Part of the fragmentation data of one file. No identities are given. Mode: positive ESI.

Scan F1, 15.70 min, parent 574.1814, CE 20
ProductMz Relative
===================
266.108   1.000
574.183   0.281
398.129   0.157
398.156   0.051
178.228   0.047
139.973   0.041
317.391   0.039
278.198   0.033
84.086    0.033
414.668   0.032
397.129   0.032

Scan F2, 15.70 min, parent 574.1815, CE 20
ProductMz Relative
===================
266.107   1.000
574.182   0.297
210.088   0.021
238.904   0.020

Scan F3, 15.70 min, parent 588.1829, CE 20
ProductMz Relative
===================
588.183   1.000
178.229   0.094
133.086   0.061
395.082   0.061
332.243   0.050
327.821   0.048
138.974   0.047
223.785   0.046
326.363   0.046
199.858   0.045
234.152   0.044
459.656   0.044
113.999   0.037
436.465   0.035
172.831   0.030
97.949    0.025

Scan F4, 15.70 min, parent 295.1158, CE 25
ProductMz Relative
===================
150.078   1.000

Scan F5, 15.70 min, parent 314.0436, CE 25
ProductMz Relative
===================
206.011   1.000
229.027   0.357
308.900   0.339
273.032   0.190
250.038   0.099
290.889   0.089
170.060   0.081
130.065   0.068
218.904   0.063
246.900   0.059
232.928   0.057
268.049   0.045
232.028   0.044
200.893   0.043
89.060    0.042
215.008   0.038
199.930   0.037
149.850   0.037
224.020   0.035
144.992   0.034
115.933   0.033
172.853   0.032

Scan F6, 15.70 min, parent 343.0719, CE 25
ProductMz Relative
===================
319.060   1.000
293.081   0.361
275.070   0.309
301.049   0.107
343.069   0.080
257.060   0.069
170.060   0.067
246.044   0.065
337.071   0.059
283.038   0.059
121.101   0.053
167.106   0.043
210.971   0.035
298.086   0.031
316.097   0.029
324.065   0.029
230.025   0.024
228.033   0.023
333.076   0.023

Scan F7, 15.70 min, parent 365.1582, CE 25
ProductMz Relative
===================
365.158   1.000
189.091   0.244
278.966   0.098
190.087   0.073
211.780   0.048
114.937   0.046
286.990   0.046
197.175   0.043
236.036   0.042
70.878    0.038
284.107   0.032

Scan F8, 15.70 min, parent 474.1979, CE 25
ProductMz Relative
===================
263.128   1.000
245.118   0.410
114.066   0.055
280.108   0.044
298.171   0.038
298.107   0.030
311.026   0.029
388.055   0.029
449.943   0.029
104.144   0.028
372.191   0.026
302.682   0.025
339.791   0.021

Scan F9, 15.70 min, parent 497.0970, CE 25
ProductMz Relative
===================
381.085   1.000
339.074   0.663
321.063   0.455
323.079   0.391
393.085   0.239
322.071   0.162
407.064   0.159
178.227   0.157
417.085   0.156
357.085   0.142
411.096   0.139
339.038   0.128
321.028   0.124
304.061   0.101
293.069   0.097
321.183   0.090
277.037   0.083
363.074   0.062
113.936   0.060
409.080   0.058
413.980   0.058
163.867   0.057

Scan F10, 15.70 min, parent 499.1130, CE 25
ProductMz Relative
===================
341.091   1.000
323.081   0.251
359.102   0.181
323.059   0.174
393.087   0.102
309.065   0.090
323.185   0.061
449.413   0.056
300.957   0.055
64.912    0.052
332.373   0.050
79.936    0.036
163.891   0.028

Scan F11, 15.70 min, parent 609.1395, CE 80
ProductMz Relative
===================
228.033   1.000
170.060   0.277
56.965    0.272
115.054   0.176
246.044   0.176
218.049   0.138
244.028   0.097
200.038   0.088
83.976    0.088
243.044   0.082
225.034   0.070
216.033   0.056
227.049   0.056
230.049   0.054
174.023   0.049
226.017   0.047
192.033   0.045
262.038   0.044
586.100   0.041
142.065   0.039
564.144   0.039
86.017    0.039

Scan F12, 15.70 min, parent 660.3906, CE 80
ProductMz Relative
===================
114.066   1.000
170.060   0.060
115.054   0.040
104.082   0.028
86.071    0.020

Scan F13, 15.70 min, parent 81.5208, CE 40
ProductMz Relative
===================
56.965    1.000
63.943    0.520
53.039    0.046
54.034    0.044
79.054    0.036
64.942    0.024
74.976    0.022

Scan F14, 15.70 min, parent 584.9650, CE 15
ProductMz Relative
===================
213.160   1.000
185.165   0.928
86.097    0.288
584.964   0.206
326.245   0.144
214.164   0.118
527.151   0.054
57.065    0.054
221.000   0.053
327.330   0.053
459.471   0.052
242.847   0.052
192.138   0.052
276.123   0.050
558.984   0.050
102.907   0.049
577.910   0.047
177.994   0.046
186.167   0.045
267.997   0.045
576.019   0.044
429.729   0.044

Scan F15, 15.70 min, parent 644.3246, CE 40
ProductMz Relative
===================
114.066   1.000
178.227   0.025

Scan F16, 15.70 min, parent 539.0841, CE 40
ProductMz Relative
===================
283.095   1.000
301.093   0.078
335.082   0.049
68.887    0.049
376.313   0.047
83.949    0.046
186.083   0.045
163.209   0.044
272.327   0.042
321.061   0.041
98.972    0.024

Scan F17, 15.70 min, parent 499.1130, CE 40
ProductMz Relative
===================
341.091   1.000
309.065   0.421
326.068   0.330
323.081   0.251
359.102   0.169
308.057   0.107
291.055   0.094
327.076   0.087
344.078   0.085
147.982   0.067
393.087   0.064
456.384   0.061
405.839   0.060
166.101   0.053
179.124   0.032
203.117   0.031

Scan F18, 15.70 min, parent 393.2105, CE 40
ProductMz Relative
===================
393.210   1.000
100.076   0.024
217.142   0.022
84.081    0.022
189.055   0.021
217.097   0.021
337.307   0.020
98.066    0.019
251.174   0.019
297.258   0.019
348.876   0.019
94.059    0.018
255.999   0.018
283.243   0.018
179.128   0.018
247.156   0.018
243.949   0.018
174.068   0.014
174.105   0.011
103.852   0.011
77.013    0.010

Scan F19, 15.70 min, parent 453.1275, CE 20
ProductMz Relative
===================
277.095   1.000
453.127   0.474
277.163   0.030
277.141   0.028

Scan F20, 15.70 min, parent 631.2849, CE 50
ProductMz Relative
===================
233.070   1.000
323.032   0.683
189.044   0.494
277.096   0.489
207.054   0.447
163.028   0.378
341.043   0.261
170.060   0.213
251.080   0.191
303.112   0.159
259.085   0.134
321.123   0.118
145.017   0.116
228.034   0.061
119.002   0.058
392.908   0.048
299.861   0.048
351.098   0.048
275.840   0.047
74.982    0.046
365.801   0.045
56.965    0.028

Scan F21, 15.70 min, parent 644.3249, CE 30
ProductMz Relative
===================
114.066   1.000

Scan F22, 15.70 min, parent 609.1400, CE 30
ProductMz Relative
===================
301.050   1.000
319.060   0.699
170.060   0.197
283.039   0.165
343.060   0.127
379.061   0.087
275.071   0.074
261.055   0.073
115.056   0.070
371.055   0.069
89.060    0.052
289.056   0.048
361.071   0.046
324.066   0.041
335.071   0.032
133.086   0.030
583.725   0.027
364.776   0.027
449.473   0.027
60.076    0.026
345.079   0.026
115.963   0.026

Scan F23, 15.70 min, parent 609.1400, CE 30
ProductMz Relative
===================
301.050   1.000
319.060   0.723
170.060   0.211
283.039   0.185
343.060   0.169
379.060   0.116
371.056   0.073
261.054   0.057
275.071   0.056
257.060   0.055
361.072   0.049
243.044   0.034
324.065   0.033
433.109   0.031
115.056   0.030
397.163   0.030
469.484   0.030
79.922    0.030
360.810   0.028
436.737   0.028
535.754   0.028
159.082   0.027

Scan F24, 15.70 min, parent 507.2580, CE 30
ProductMz Relative
===================
507.257   1.000
185.042   0.411
170.060   0.056
378.237   0.030
313.105   0.026
341.003   0.026
452.408   0.026
331.084   0.026
503.883   0.025
355.384   0.025
172.861   0.025
424.957   0.022
141.863   0.021
111.084   0.017

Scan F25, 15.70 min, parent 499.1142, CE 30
ProductMz Relative
===================
341.091   1.000
323.079   0.251
309.064   0.193
359.102   0.189
323.059   0.075
178.229   0.073
323.184   0.072
393.085   0.071
161.046   0.059
327.076   0.059
365.091   0.054
239.751   0.052
348.152   0.051
157.841   0.048
254.744   0.047
322.005   0.044
153.188   0.035
50.031    0.027

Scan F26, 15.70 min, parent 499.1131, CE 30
ProductMz Relative
===================
341.091   1.000
323.080   0.214
309.065   0.206
359.102   0.193
327.076   0.084
393.087   0.062
354.082   0.052
291.055   0.047
365.093   0.035
326.068   0.033
421.082   0.031
289.129   0.029
355.089   0.026
323.184   0.026
323.058   0.025
438.280   0.024
285.934   0.023
342.716   0.022
173.028   0.022
364.106   0.022
411.097   0.022
439.783   0.021

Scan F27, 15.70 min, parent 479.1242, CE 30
ProductMz Relative
===================
321.101   1.000
339.112   0.484
303.121   0.267
303.090   0.240
321.067   0.172
178.227   0.145
363.113   0.106
303.053   0.100
221.154   0.068
293.071   0.065
285.063   0.063
321.123   0.058
285.080   0.054
303.172   0.041
413.733   0.037
264.904   0.037
275.061   0.036
121.864   0.036
210.861   0.036
359.082   0.036
52.063    0.035
54.982    0.035

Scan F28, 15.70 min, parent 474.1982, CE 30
ProductMz Relative
===================
263.128   1.000
245.118   0.638
178.227   0.115
298.108   0.111
217.122   0.051
430.431   0.046
329.958   0.042
298.172   0.042
64.061    0.041
456.357   0.037
273.841   0.035
79.003    0.034
408.252   0.034
471.173   0.033
108.894   0.030
265.227   0.023
219.943   0.022
225.907   0.022
96.981    0.021

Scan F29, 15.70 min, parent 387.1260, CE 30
ProductMz Relative
===================
211.093   1.000
212.096   0.050
119.009   0.040
131.048   0.039
89.058    0.036
210.117   0.034
109.063   0.031
97.063    0.030
209.114   0.027
229.074   0.024
133.100   0.023
199.020   0.022
133.084   0.022
387.126   0.021

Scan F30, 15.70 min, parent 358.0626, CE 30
ProductMz Relative
===================
158.988   1.000
132.081   0.610
272.051   0.381
170.060   0.365
230.029   0.321
201.010   0.221
115.982   0.208
301.049   0.183
229.045   0.169
114.066   0.160
275.070   0.136
257.059   0.128
319.061   0.117
130.065   0.109
221.108   0.102
273.033   0.097
228.033   0.095
255.024   0.093
308.176   0.079
86.096    0.048
97.101    0.044
140.978   0.042

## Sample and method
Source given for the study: Homo sapiens
Study: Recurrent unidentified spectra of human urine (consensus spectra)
